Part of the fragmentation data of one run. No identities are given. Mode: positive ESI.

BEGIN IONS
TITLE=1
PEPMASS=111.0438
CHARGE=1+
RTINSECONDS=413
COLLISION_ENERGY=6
111.0440 999
111.0822 30
END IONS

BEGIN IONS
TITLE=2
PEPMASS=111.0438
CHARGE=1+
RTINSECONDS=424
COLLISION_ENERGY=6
111.0438 999
111.0805 40
END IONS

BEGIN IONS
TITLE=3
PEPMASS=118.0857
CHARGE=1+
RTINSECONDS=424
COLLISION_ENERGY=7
105.0690 7
118.0857 999
END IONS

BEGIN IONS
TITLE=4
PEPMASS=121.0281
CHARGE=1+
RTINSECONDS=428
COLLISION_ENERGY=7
103.0534 7
105.0318 12
106.0766 7
121.0281 999
END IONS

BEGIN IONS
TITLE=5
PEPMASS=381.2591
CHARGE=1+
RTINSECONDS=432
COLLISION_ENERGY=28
129.0530 32
171.0620 999
172.0647 53
173.0756 103
227.1424 26
261.0397 23
325.0968 39
349.1488 30
381.2586 803
END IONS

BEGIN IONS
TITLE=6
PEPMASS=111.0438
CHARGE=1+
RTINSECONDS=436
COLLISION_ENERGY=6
110.0698 11
111.0436 999
111.0805 18
END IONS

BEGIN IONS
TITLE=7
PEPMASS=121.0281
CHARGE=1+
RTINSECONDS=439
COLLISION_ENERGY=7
105.0710 22
106.0788 21
121.0279 999
END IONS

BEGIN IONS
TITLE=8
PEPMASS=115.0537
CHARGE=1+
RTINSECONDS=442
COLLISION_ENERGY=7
113.9620 29
114.0908 100
114.9569 16
115.0536 999
115.0940 22
END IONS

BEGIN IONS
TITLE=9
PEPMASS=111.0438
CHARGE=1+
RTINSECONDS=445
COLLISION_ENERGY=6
110.0698 6
111.0214 12
111.0436 999
111.0778 16
111.1136 14
END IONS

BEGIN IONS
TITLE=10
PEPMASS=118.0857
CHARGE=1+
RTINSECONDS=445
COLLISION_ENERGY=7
117.0692 38
118.0653 10
118.0856 999
118.1261 13
END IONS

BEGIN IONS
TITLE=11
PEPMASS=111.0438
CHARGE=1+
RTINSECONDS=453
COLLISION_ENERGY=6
111.0435 999
111.0804 50
END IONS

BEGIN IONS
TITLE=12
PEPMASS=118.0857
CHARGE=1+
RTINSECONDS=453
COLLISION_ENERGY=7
102.0340 12
118.0856 999
END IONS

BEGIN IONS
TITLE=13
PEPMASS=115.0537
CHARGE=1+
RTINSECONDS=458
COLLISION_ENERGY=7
102.0446 17
112.9679 11
115.0543 999
END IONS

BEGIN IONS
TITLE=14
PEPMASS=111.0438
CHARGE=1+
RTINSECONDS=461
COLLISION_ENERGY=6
110.0700 15
111.0436 999
111.0804 21
END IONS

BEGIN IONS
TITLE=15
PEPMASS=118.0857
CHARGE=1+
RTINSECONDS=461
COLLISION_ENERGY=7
116.0572 6
118.0853 999
END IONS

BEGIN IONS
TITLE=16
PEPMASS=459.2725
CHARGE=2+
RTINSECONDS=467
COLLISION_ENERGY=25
101.0228 21
105.0677 33
107.0853 46
109.0634 26
119.0848 999
129.0534 46
133.0639 94
135.0801 414
147.0614 25
163.1097 26
189.0442 21
343.1245 21
399.1899 20
401.1935 26
457.2718 125
END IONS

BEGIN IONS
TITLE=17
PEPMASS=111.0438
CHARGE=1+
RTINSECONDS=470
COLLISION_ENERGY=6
111.0437 999
111.0808 55
111.1170 26
END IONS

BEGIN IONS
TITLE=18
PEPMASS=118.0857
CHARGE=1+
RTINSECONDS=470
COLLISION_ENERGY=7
104.0598 12
115.0539 7
118.0853 999
END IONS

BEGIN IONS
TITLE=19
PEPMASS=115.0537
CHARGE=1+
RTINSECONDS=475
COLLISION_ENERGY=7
103.0532 11
115.0535 999
END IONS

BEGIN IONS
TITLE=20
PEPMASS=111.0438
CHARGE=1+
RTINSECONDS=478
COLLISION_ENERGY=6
110.9923 7
111.0434 999
111.0805 75
END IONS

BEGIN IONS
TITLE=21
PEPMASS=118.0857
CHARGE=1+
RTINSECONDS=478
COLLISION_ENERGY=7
102.0121 14
118.0853 999
END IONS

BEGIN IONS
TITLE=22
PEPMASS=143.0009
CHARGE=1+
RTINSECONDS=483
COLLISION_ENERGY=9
112.0480 366
114.9829 123
117.0682 628
125.0726 148
128.0614 999
141.0668 224
END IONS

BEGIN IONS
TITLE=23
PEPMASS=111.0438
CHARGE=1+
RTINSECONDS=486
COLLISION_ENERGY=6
110.1142 11
111.0435 999
111.0794 53
111.1026 5
END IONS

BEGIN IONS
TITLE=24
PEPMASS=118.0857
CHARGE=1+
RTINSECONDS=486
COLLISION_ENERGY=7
116.9939 8
117.0675 14
118.0854 999
118.1223 10
END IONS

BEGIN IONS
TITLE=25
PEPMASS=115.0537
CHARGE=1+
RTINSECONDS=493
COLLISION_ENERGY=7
114.0640 21
114.0895 18
115.0166 17
115.0541 999
115.0916 77
END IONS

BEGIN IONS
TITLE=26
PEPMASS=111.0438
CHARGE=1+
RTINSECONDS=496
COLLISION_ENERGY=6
110.0588 9
111.0086 14
111.0432 999
111.0803 24
END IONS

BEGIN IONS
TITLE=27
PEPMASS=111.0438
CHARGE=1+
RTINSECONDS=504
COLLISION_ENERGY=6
110.0956 23
111.0433 999
111.0792 37
END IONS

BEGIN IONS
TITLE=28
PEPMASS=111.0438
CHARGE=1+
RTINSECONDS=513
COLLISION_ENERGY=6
111.0436 999
111.0798 22
END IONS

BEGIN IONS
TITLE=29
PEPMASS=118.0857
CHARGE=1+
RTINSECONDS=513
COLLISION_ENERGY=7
117.0678 19
118.0855 999
END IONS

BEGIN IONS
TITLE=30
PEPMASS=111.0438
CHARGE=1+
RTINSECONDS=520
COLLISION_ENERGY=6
110.9569 6
111.0437 999
111.0763 29
END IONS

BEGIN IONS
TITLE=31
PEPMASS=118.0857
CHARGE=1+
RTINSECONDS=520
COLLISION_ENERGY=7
115.0539 12
118.0853 999
END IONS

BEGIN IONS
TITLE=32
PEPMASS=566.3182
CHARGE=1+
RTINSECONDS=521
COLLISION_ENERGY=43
103.0930 30
104.1063 999
119.0840 76
120.0530 35
124.9989 100
129.0497 54
146.9810 203
164.1044 40
166.0605 170
167.9871 40
184.0717 119
194.0057 30
203.0046 36
207.0280 32
275.1484 40
300.8269 42
303.1875 49
507.2503 100
END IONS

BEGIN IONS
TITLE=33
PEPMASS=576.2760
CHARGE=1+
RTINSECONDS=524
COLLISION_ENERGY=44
104.1062 999
121.0624 25
145.0582 25
146.9806 474
159.1150 29
160.1225 28
166.9364 27
178.9388 58
183.1130 42
184.9666 45
203.9753 31
257.2406 31
262.0476 85
262.1410 43
313.2702 300
356.1404 32
413.2035 28
459.2437 240
END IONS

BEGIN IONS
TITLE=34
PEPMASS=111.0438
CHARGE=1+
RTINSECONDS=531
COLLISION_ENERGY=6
110.0588 10
111.0437 999
111.0806 31
END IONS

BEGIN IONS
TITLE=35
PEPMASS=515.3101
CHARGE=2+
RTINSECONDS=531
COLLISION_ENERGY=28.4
102.9237 26
104.1063 999
105.1086 24
133.0841 52
162.9457 98
184.0706 49
208.0012 25
231.0556 29
240.0972 39
313.2712 63
316.9426 21
344.6473 23
419.1858 37
419.2519 41
431.1837 55
478.3230 90
515.3104 27
555.1709 30
END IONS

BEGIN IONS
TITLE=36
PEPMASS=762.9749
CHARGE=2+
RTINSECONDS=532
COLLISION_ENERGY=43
104.1060 999
226.0887 29
226.1725 41
251.9560 50
266.8845 78
313.2710 117
329.0079 37
431.1923 25
460.2664 26
461.2478 37
478.2557 92
496.3263 42
515.3116 35
559.2820 51
574.0884 29
866.3271 55
867.4447 26
997.5900 41
END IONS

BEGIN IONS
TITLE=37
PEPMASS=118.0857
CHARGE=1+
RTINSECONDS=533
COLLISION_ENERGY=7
115.0540 21
116.0572 12
118.0858 999
END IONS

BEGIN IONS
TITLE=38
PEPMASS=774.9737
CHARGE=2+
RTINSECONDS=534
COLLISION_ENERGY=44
104.1062 999
125.0025 103
140.3479 81
146.9804 104
147.9831 85
184.0715 865
242.9064 169
314.2811 66
317.9531 65
351.2804 93
363.9574 78
453.1682 67
455.1870 82
459.2459 170
478.3293 92
483.2379 122
547.1015 98
847.4167 68
END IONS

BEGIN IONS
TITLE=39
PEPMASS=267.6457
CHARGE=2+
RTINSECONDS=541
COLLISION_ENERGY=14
104.1059 293
105.0678 205
109.1003 179
111.5130 383
112.9906 191
119.0848 392
139.5242 216
145.1001 295
148.5304 657
157.0992 505
159.1189 177
171.1143 255
184.0713 263
189.1620 176
213.1610 699
269.1848 350
269.2239 999
269.2627 191
END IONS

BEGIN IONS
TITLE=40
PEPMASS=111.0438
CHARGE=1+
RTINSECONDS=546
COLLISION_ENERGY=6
111.0431 999
END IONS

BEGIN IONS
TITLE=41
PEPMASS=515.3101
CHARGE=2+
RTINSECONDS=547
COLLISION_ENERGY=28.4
101.0575 31
104.1063 999
105.1103 74
181.0240 35
184.0719 88
194.0398 24
203.5415 32
239.2329 39
283.2585 26
295.1885 53
313.2700 108
320.6465 27
431.1822 40
476.2095 27
478.2491 29
478.3235 71
479.3279 34
485.7658 41
END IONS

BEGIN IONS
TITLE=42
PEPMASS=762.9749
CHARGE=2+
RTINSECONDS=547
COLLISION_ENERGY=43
104.1063 999
104.4046 46
170.1173 95
184.0729 197
198.0824 55
202.9991 84
240.0951 73
279.0611 48
443.1849 118
459.2438 48
478.3140 37
489.1369 94
497.4908 39
504.3335 39
515.3116 61
534.3015 53
582.2699 60
685.3633 46
END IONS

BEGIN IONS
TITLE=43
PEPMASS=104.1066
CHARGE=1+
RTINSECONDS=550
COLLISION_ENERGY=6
104.1046 999
104.1769 33
END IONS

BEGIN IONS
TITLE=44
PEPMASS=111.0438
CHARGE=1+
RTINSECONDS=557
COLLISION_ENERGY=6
111.0436 999
111.0800 54
END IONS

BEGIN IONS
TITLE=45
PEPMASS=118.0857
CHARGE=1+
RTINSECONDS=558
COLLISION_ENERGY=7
102.0305 10
103.0532 7
118.0856 999
END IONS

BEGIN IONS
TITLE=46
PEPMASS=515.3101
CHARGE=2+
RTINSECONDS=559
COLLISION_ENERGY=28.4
104.1066 999
105.1110 58
123.1137 38
129.0449 38
148.5316 44
177.0903 35
209.1147 131
236.9799 33
240.0974 50
267.6450 35
365.2697 32
410.2867 64
419.1797 45
431.1853 116
469.3610 58
478.3264 57
534.2773 38
585.1924 33
END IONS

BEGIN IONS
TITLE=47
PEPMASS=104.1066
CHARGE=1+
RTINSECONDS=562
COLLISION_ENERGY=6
104.1066 999
104.1274 35
END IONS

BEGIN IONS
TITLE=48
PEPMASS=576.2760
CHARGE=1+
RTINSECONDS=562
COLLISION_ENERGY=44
104.1064 999
105.1106 157
124.9974 104
133.0639 56
146.9805 342
153.0886 110
166.0600 110
184.0723 143
184.9648 90
186.0752 62
209.1638 44
243.1784 47
266.0960 48
313.2709 269
319.1935 48
415.2179 57
424.7589 56
459.2458 503
END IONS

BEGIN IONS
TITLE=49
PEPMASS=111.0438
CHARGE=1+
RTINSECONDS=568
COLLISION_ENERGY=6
111.0434 999
111.0779 41
END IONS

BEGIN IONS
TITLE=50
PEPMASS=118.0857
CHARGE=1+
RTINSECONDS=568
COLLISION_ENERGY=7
115.0545 7
118.0854 999
END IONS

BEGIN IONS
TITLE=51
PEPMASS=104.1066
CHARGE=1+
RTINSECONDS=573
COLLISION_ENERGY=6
103.1310 78
104.0562 101
104.1062 999
104.2587 13
END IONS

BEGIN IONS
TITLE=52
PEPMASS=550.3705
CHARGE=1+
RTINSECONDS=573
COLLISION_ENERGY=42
101.0390 28
104.1067 632
105.1093 95
106.1113 26
124.9993 425
146.9807 35
166.0614 569
167.0638 22
181.0240 21
184.0719 999
185.0755 50
207.0215 46
225.0319 61
266.0928 118
283.1066 30
284.1066 81
END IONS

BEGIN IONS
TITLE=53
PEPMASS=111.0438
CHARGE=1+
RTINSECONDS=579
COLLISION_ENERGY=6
111.0434 999
111.0794 12
END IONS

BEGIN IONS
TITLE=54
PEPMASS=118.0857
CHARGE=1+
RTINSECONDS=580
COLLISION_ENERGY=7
103.0532 11
104.0597 11
118.0858 999
END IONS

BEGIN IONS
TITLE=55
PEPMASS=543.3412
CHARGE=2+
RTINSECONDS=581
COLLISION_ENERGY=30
104.1064 999
105.0684 23
105.1101 42
109.0997 23
124.9997 38
146.9822 73
148.5313 28
162.9463 87
184.0717 172
209.0784 21
337.2700 22
341.3023 33
459.2156 33
483.2458 44
485.2572 28
506.2861 28
506.3586 83
513.8044 32
END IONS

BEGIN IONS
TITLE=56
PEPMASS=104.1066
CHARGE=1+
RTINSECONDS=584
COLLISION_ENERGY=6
103.0547 39
103.1310 35
104.1063 999
END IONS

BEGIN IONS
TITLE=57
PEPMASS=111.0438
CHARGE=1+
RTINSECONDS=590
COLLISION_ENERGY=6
111.0438 999
111.0952 8
111.1870 12
111.2385 15
END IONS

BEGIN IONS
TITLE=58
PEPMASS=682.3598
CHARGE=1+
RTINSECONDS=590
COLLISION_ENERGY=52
104.1068 652
124.9990 218
147.1134 188
163.0136 364
175.1106 177
181.0252 226
184.0718 200
221.0843 328
239.0444 186
260.9906 244
307.2418 293
337.0204 999
393.0797 377
403.1853 161
469.1318 339
525.1777 578
581.2391 236
632.0930 272
END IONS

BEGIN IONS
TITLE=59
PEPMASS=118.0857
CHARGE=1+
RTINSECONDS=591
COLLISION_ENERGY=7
104.0657 7
105.0676 22
118.0857 999
END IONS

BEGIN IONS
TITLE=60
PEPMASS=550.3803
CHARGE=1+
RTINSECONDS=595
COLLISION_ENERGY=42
101.0412 30
104.1067 989
105.1099 40
106.1120 32
115.0730 37
124.9987 163
166.0610 535
174.1230 46
184.0717 999
185.1118 58
207.0223 46
225.0362 36
265.0860 36
266.0962 34
284.1015 53
305.2288 30
323.2229 79
489.2660 32
END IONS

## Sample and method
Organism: Homo sapiens
MS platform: Agilent 6550 QTOF
Clinical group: unexplained infertility
Method: RPLC positive mode
Material: follicular fluid
Run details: sample source: Follicular fluid; fertility status: UI
Data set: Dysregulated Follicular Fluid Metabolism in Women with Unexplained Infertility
